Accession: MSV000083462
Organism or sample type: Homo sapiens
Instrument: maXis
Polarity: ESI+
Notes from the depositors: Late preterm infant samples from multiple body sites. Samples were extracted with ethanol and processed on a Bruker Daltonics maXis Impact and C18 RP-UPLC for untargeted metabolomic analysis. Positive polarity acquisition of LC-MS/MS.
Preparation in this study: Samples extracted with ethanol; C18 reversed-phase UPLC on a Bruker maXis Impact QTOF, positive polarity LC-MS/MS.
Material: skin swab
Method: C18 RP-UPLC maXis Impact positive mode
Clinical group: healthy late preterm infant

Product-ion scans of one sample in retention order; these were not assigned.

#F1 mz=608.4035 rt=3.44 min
89.062 : 5
133.089 : 11
177.117 : 5
181.054 : 3
221.147 : 2
265.150 : 2
267.164 : 100
268.165 : 11
285.139 : 3
291.128 : 24
292.127 : 4
293.140 : 9
295.158 : 4
297.179 : 4
301.099 : 2
307.160 : 3
308.119 : 2
319.113 : 4
337.116 : 13
338.121 : 2
351.190 : 2
363.156 : 2
363.189 : 2
365.146 : 23
365.198 : 2
366.148 : 4
367.184 : 3
367.220 : 6
591.382 : 2

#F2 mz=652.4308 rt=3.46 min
89.062 : 5
131.073 : 2
133.090 : 20
175.100 : 1
177.117 : 8
181.056 : 1
221.143 : 2
307.160 : 2
337.114 : 100
338.118 : 17
339.117 : 3
367.219 : 1
369.239 : 1
635.402 : 5
636.403 : 1
652.431 : 3

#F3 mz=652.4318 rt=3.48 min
89.064 : 3
133.089 : 9
177.117 : 4
307.163 : 4
337.115 : 100
337.169 : 1
338.117 : 18
339.123 : 2
635.403 : 2
652.433 : 1

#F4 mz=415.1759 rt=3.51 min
145.068 : 2
153.029 : 1
167.076 : 5
171.036 : 2
173.064 : 6
181.056 : 2
187.077 : 1
189.048 : 2
190.068 : 3
201.046 : 1
203.079 : 1
205.093 : 6
207.058 : 2
209.052 : 7
217.092 : 4
227.066 : 31
228.070 : 3
245.077 : 94
246.081 : 11
247.081 : 2
261.051 : 1
263.088 : 100
264.090 : 12
265.089 : 2
281.099 : 9
282.103 : 1
286.103 : 1
315.092 : 2
323.139 : 1
330.121 : 2
413.237 : 1
415.176 : 8

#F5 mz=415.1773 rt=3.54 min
145.068 : 1
165.095 : 1
167.075 : 2
171.038 : 2
173.067 : 2
181.054 : 2
189.049 : 2
203.078 : 1
205.089 : 2
209.053 : 6
210.061 : 1
211.101 : 1
217.091 : 2
227.066 : 31
228.069 : 3
245.077 : 95
246.080 : 9
247.078 : 1
247.104 : 1
261.046 : 1
263.088 : 100
264.091 : 9
265.087 : 2
267.082 : 1
268.100 : 2
279.061 : 1
281.097 : 7
315.095 : 2
415.176 : 8

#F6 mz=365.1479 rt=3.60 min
105.037 : 18
125.100 : 12
135.088 : 9
347.196 : 10
349.205 : 15
363.192 : 20
365.148 : 100

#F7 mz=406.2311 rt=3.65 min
89.065 : 9
133.091 : 15
149.065 : 5
161.070 : 6
177.119 : 9
181.042 : 3
207.060 : 7
225.150 : 3
233.080 : 7
251.091 : 6
257.052 : 6
277.102 : 8
381.204 : 5
381.708 : 5
391.204 : 3
403.221 : 11
403.723 : 18
404.226 : 8
406.232 : 100

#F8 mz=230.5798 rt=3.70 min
56.970 : 3
77.042 : 6
95.053 : 13
100.995 : 2
105.038 : 100
106.041 : 12
107.044 : 1
117.005 : 3
119.005 : 4
137.017 : 2
145.021 : 3
149.065 : 57
150.068 : 7
160.996 : 15
163.033 : 7
166.000 : 1
179.008 : 35
180.012 : 3
181.044 : 4
183.000 : 1
184.010 : 2
197.019 : 63
198.022 : 6
201.013 : 2
202.018 : 2
215.030 : 97
216.034 : 9
217.033 : 1
219.025 : 2

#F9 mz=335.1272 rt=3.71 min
77.042 : 1
95.053 : 2
100.995 : 1
105.038 : 65
106.041 : 5
119.006 : 1
137.017 : 1
145.022 : 7
149.065 : 17
150.068 : 2
160.997 : 9
163.034 : 17
179.008 : 19
180.011 : 2
181.045 : 13
197.019 : 34
198.022 : 3
207.061 : 13
215.030 : 52
216.033 : 4
219.025 : 1
225.072 : 8
230.078 : 100
231.081 : 4
232.076 : 1
233.041 : 3
241.048 : 1
249.052 : 7
267.064 : 30
268.068 : 4
285.075 : 45
286.078 : 6

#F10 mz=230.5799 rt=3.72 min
56.970 : 3
77.042 : 7
78.047 : 1
95.053 : 11
96.056 : 1
100.995 : 3
105.038 : 100
106.041 : 9
117.007 : 3
119.007 : 3
137.017 : 3
145.023 : 2
149.065 : 57
150.068 : 8
160.997 : 17
162.001 : 2
163.033 : 6
166.000 : 1
179.008 : 35
180.012 : 3
181.044 : 3
197.019 : 61
198.023 : 7
199.023 : 1
201.013 : 1
202.020 : 2
215.030 : 89
216.033 : 9
217.030 : 2
219.024 : 2

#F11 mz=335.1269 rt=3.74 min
77.043 : 2
95.054 : 3
100.995 : 1
105.038 : 71
106.041 : 7
119.006 : 2
137.016 : 1
145.023 : 8
149.065 : 19
150.068 : 4
160.997 : 8
163.033 : 17
164.036 : 1
179.008 : 20
180.010 : 2
181.045 : 14
197.019 : 36
198.022 : 3
207.061 : 14
208.065 : 1
215.030 : 56
216.033 : 5
217.031 : 1
219.021 : 1
225.073 : 8
230.078 : 100
231.080 : 6
232.076 : 3
233.041 : 4
241.045 : 2
249.053 : 6
267.064 : 32
268.065 : 5
285.075 : 50
286.079 : 7
289.069 : 1

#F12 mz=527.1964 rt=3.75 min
125.064 : 2
140.052 : 3
153.060 : 8
154.067 : 4
155.075 : 3
171.070 : 1
181.056 : 100
182.060 : 11
183.062 : 1
185.087 : 23
186.091 : 3
199.067 : 5
325.104 : 5
326.109 : 1
343.114 : 2

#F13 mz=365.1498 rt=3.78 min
105.038 : 27
145.109 : 13
149.065 : 17
163.032 : 15
179.006 : 14
197.021 : 12
215.028 : 19
230.079 : 12
251.136 : 26
267.061 : 16
285.075 : 24
347.198 : 14
349.213 : 52
363.189 : 21
365.150 : 100

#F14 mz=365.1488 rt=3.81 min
99.047 : 8
105.037 : 20
149.063 : 10
165.097 : 10
179.008 : 13
197.016 : 20
215.028 : 30
233.122 : 9
251.134 : 96
267.063 : 7
285.069 : 11
293.143 : 20
347.206 : 8
349.209 : 49
363.189 : 21
363.227 : 10
365.151 : 100

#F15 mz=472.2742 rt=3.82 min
89.062 : 8
133.089 : 7
144.082 : 5
149.064 : 3
166.098 : 3
177.118 : 3
181.056 : 2
196.092 : 1
197.017 : 2
208.069 : 1
215.031 : 2
218.106 : 3
221.142 : 2
233.049 : 2
233.086 : 24
251.089 : 3
261.120 : 15
262.127 : 3
263.134 : 7
264.141 : 1
265.114 : 1
265.151 : 10
267.129 : 3
267.169 : 2
277.105 : 3
285.070 : 1
371.092 : 2
447.250 : 2
447.753 : 2
469.263 : 22
469.768 : 23
470.267 : 8
470.768 : 2
472.274 : 100

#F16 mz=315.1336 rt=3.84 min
105.037 : 37
106.041 : 3
108.048 : 3
109.051 : 1
149.065 : 100
150.068 : 10
154.068 : 1
155.071 : 2
156.081 : 9
157.085 : 2
158.014 : 4
215.027 : 1
313.091 : 2

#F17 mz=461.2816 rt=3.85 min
89.063 : 11
124.080 : 4
133.090 : 21
144.080 : 10
177.126 : 4
215.030 : 4
233.086 : 100
234.089 : 9
247.078 : 5
249.153 : 19
250.155 : 6
251.137 : 5
251.167 : 5
265.023 : 4
285.073 : 4
301.105 : 5
302.116 : 4

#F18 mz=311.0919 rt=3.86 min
92.053 : 16
93.057 : 2
105.037 : 3
108.048 : 35
109.051 : 2
110.064 : 3
120.061 : 2
124.055 : 1
125.063 : 3
126.070 : 2
127.055 : 4
139.044 : 1
141.058 : 4
149.064 : 7
154.067 : 12
155.073 : 7
156.016 : 37
156.082 : 100
157.020 : 2
157.086 : 6
158.015 : 1
173.064 : 9
191.065 : 1
218.030 : 9
230.087 : 4
236.041 : 2
245.112 : 12
246.114 : 1
311.092 : 18

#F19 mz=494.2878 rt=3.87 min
89.063 : 4
133.065 : 1
133.090 : 11
144.078 : 2
151.044 : 2
177.116 : 8
178.118 : 1
179.009 : 3
181.053 : 1
196.093 : 1
197.018 : 5
207.059 : 2
215.027 : 4
233.082 : 4
251.090 : 2
263.093 : 1
267.069 : 4
277.102 : 2
280.083 : 1
281.147 : 2
283.130 : 1
283.161 : 2
285.076 : 12
301.105 : 4
303.037 : 4
303.127 : 1
305.038 : 2
319.117 : 2
469.258 : 2
469.764 : 2
491.277 : 16
491.782 : 8
492.289 : 5
494.287 : 100

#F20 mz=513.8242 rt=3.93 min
80.059 : 13
89.063 : 50
102.071 : 24
111.078 : 9
123.085 : 8
124.085 : 20
133.090 : 100
135.124 : 14
137.100 : 16
144.079 : 16
155.108 : 9
166.097 : 17
175.150 : 12
177.118 : 41
181.052 : 9
188.116 : 12
193.167 : 13
197.024 : 8
199.104 : 8
211.179 : 22
215.033 : 12
221.148 : 8
233.089 : 33
234.099 : 10
239.162 : 10
262.136 : 13
267.069 : 9
277.111 : 12
285.075 : 16
303.129 : 12
305.110 : 15
305.147 : 72
306.149 : 8
491.285 : 10
511.280 : 11
512.302 : 14

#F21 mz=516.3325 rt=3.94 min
73.033 : 11
87.048 : 15
89.063 : 64
102.072 : 18
103.043 : 7
113.066 : 6
121.104 : 5
124.085 : 22
127.041 : 5
133.091 : 100
135.097 : 6
135.122 : 8
144.082 : 14
146.099 : 12
149.064 : 7
155.107 : 13
175.093 : 6
175.158 : 11
177.119 : 28
178.123 : 6
193.165 : 26
211.175 : 16
215.031 : 11
221.144 : 8
233.088 : 14
277.108 : 6
285.076 : 9
305.149 : 64
306.150 : 12
307.164 : 12
309.176 : 6
337.115 : 6
513.294 : 31
513.788 : 7
514.299 : 9

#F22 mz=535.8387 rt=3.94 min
80.059 : 8
89.064 : 53
124.084 : 9
131.076 : 8
133.090 : 100
134.094 : 12
144.082 : 62
155.111 : 9
166.097 : 41
177.118 : 51
181.056 : 10
188.111 : 16
215.031 : 8
221.149 : 12
233.080 : 14
277.111 : 15
323.156 : 12
325.138 : 18
337.118 : 10
347.189 : 8
365.144 : 8
391.216 : 10
481.282 : 8
533.303 : 10
534.309 : 8

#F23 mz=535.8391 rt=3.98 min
73.031 : 16
80.058 : 16
87.050 : 7
89.064 : 83
102.071 : 29
117.095 : 7
124.085 : 36
133.091 : 100
142.099 : 6
144.083 : 28
146.102 : 6
151.116 : 7
155.104 : 13
166.094 : 6
177.117 : 41
221.151 : 7
233.091 : 11
261.109 : 13
265.115 : 12
267.162 : 6
277.112 : 9
325.140 : 65
325.207 : 7
326.139 : 12
337.118 : 27
347.181 : 6
365.148 : 6
533.291 : 10

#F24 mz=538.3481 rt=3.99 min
73.031 : 13
80.059 : 9
89.063 : 71
102.073 : 26
121.105 : 9
124.084 : 26
133.089 : 100
144.083 : 19
146.093 : 11
151.044 : 12
151.080 : 10
155.105 : 19
177.117 : 46
181.055 : 21
230.083 : 12
233.085 : 10
241.078 : 11
243.097 : 15
259.093 : 10
261.110 : 57
265.112 : 15
267.066 : 11
285.074 : 16
311.112 : 14
325.136 : 50
326.137 : 15
333.178 : 14
337.117 : 40
351.224 : 12
535.304 : 57
535.809 : 28
536.311 : 20

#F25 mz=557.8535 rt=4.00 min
80.059 : 10
89.064 : 70
102.072 : 14
111.080 : 10
124.086 : 27
127.081 : 8
133.091 : 100
144.082 : 49
146.100 : 8
149.068 : 8
151.044 : 8
155.105 : 12
166.096 : 25
177.118 : 40
188.114 : 10
221.144 : 11
233.085 : 12
247.098 : 10
259.094 : 22
261.108 : 8
277.106 : 21
337.123 : 11
347.188 : 13
349.110 : 7
349.177 : 15
349.216 : 18
351.197 : 8
389.103 : 11
389.137 : 8
555.217 : 15
555.314 : 9

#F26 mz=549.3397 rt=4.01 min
89.064 : 4
102.069 : 1
133.091 : 7
166.098 : 1
177.119 : 3
233.086 : 14
234.089 : 1
337.118 : 100
338.122 : 19
339.121 : 4
365.150 : 2

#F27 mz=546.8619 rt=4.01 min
89.064 : 3
124.084 : 2
133.092 : 5
155.108 : 1
177.118 : 3
233.087 : 13
234.092 : 2
335.192 : 1
337.118 : 100
338.121 : 19
339.125 : 3
545.309 : 1

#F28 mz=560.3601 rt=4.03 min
73.032 : 12
80.057 : 14
89.063 : 52
102.070 : 23
124.086 : 31
133.091 : 94
144.079 : 8
149.066 : 14
155.106 : 22
177.120 : 45
188.106 : 11
221.146 : 8
233.090 : 17
249.159 : 34
267.168 : 12
337.117 : 100
338.124 : 11
347.162 : 9
347.201 : 11
349.175 : 27
349.213 : 14
351.193 : 19
385.202 : 8
557.324 : 31
557.821 : 17

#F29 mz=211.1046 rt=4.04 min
77.043 : 3
95.052 : 11
105.005 : 1
105.038 : 100
106.042 : 7
107.088 : 2
149.065 : 60
150.071 : 3

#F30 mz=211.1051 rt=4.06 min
77.043 : 5
95.053 : 11
105.038 : 100
106.042 : 3
107.090 : 2
133.022 : 1
133.105 : 1
149.065 : 55
150.072 : 3

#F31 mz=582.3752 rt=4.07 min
89.064 : 52
102.071 : 18
107.054 : 7
124.086 : 25
131.073 : 8
133.091 : 100
140.075 : 7
144.083 : 25
146.102 : 16
149.063 : 8
155.104 : 8
177.120 : 56
209.092 : 7
221.145 : 10
261.109 : 7
265.151 : 13
267.166 : 83
269.052 : 11
317.133 : 17
337.119 : 41
338.122 : 9
375.195 : 7
579.337 : 25
579.378 : 22
579.847 : 11
580.338 : 10

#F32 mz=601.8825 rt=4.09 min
58.045 : 6
73.033 : 7
80.060 : 7
87.047 : 13
89.064 : 40
90.068 : 7
102.072 : 18
124.086 : 23
131.075 : 8
133.091 : 100
134.093 : 7
144.085 : 21
155.105 : 21
166.097 : 9
167.077 : 6
177.118 : 32
188.106 : 6
221.143 : 17
233.086 : 6
285.074 : 10
287.144 : 9
289.120 : 8
289.151 : 11
291.167 : 9
337.126 : 15
365.151 : 27
389.063 : 11
391.067 : 7
391.232 : 7
407.074 : 52
408.076 : 14
409.070 : 18

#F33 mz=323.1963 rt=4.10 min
123.083 : 5
179.011 : 3
197.020 : 5
215.031 : 4
221.122 : 5
249.154 : 8
305.186 : 8
321.143 : 14
321.180 : 12
323.195 : 100

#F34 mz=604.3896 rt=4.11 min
89.064 : 40
102.071 : 22
124.085 : 22
133.091 : 100
144.082 : 49
146.098 : 13
177.119 : 88
181.057 : 14
261.123 : 18
267.167 : 15
285.076 : 24
289.156 : 25
293.180 : 16
323.207 : 15
337.121 : 63
338.122 : 13
365.152 : 62
373.147 : 13
391.066 : 12
409.074 : 25
417.111 : 14
601.342 : 13
601.851 : 13

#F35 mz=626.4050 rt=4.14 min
89.064 : 4
107.054 : 2
133.092 : 7
144.082 : 2
151.046 : 2
167.075 : 1
175.103 : 2
177.119 : 3
181.061 : 1
309.150 : 1
309.183 : 1
331.967 : 2
337.117 : 5
394.991 : 2
415.001 : 2
416.000 : 2
457.014 : 2
476.001 : 1
477.014 : 2
478.009 : 2
479.006 : 2
540.034 : 4
541.034 : 12
542.024 : 2
558.040 : 1
559.044 : 5
622.055 : 7
623.058 : 100
623.293 : 1
623.380 : 3
623.880 : 1
624.058 : 25
624.346 : 2

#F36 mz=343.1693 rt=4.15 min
105.039 : 88
106.043 : 11
125.100 : 4
133.070 : 4
135.047 : 4
135.086 : 4
145.108 : 5
149.067 : 5
163.082 : 100
164.087 : 9
215.031 : 4
221.123 : 7
230.081 : 5
243.060 : 4

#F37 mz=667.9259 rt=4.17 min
89.063 : 62
102.074 : 31
133.092 : 100
144.080 : 47
155.105 : 25
166.097 : 48
175.100 : 27
177.120 : 68
188.111 : 34
221.147 : 28
265.176 : 16
285.080 : 21
337.111 : 40
349.178 : 16
351.146 : 18
351.189 : 40
351.229 : 60
352.230 : 19
365.149 : 30
391.189 : 18
463.267 : 16
622.055 : 37
665.356 : 19
666.391 : 17

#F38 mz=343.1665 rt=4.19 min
105.037 : 92
106.040 : 4
123.084 : 4
127.118 : 5
131.089 : 4
147.085 : 3
155.112 : 4
163.081 : 100
164.086 : 13
173.140 : 4
181.057 : 17
215.033 : 4
221.119 : 7
247.096 : 8

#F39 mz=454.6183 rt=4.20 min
89.061 : 16
105.038 : 16
133.091 : 37
144.083 : 16
149.067 : 15
177.104 : 15
181.055 : 15
215.137 : 34
233.088 : 65
240.122 : 15
245.085 : 16
247.100 : 57
421.176 : 21
435.290 : 53
451.288 : 33
452.285 : 100

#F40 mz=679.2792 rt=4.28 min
131.092 : 1
243.109 : 1
335.200 : 5
337.118 : 45
338.120 : 8
351.227 : 3
352.228 : 1
363.186 : 1
363.227 : 2
365.151 : 100
365.208 : 4
366.155 : 20
367.153 : 4
367.201 : 2
383.152 : 1
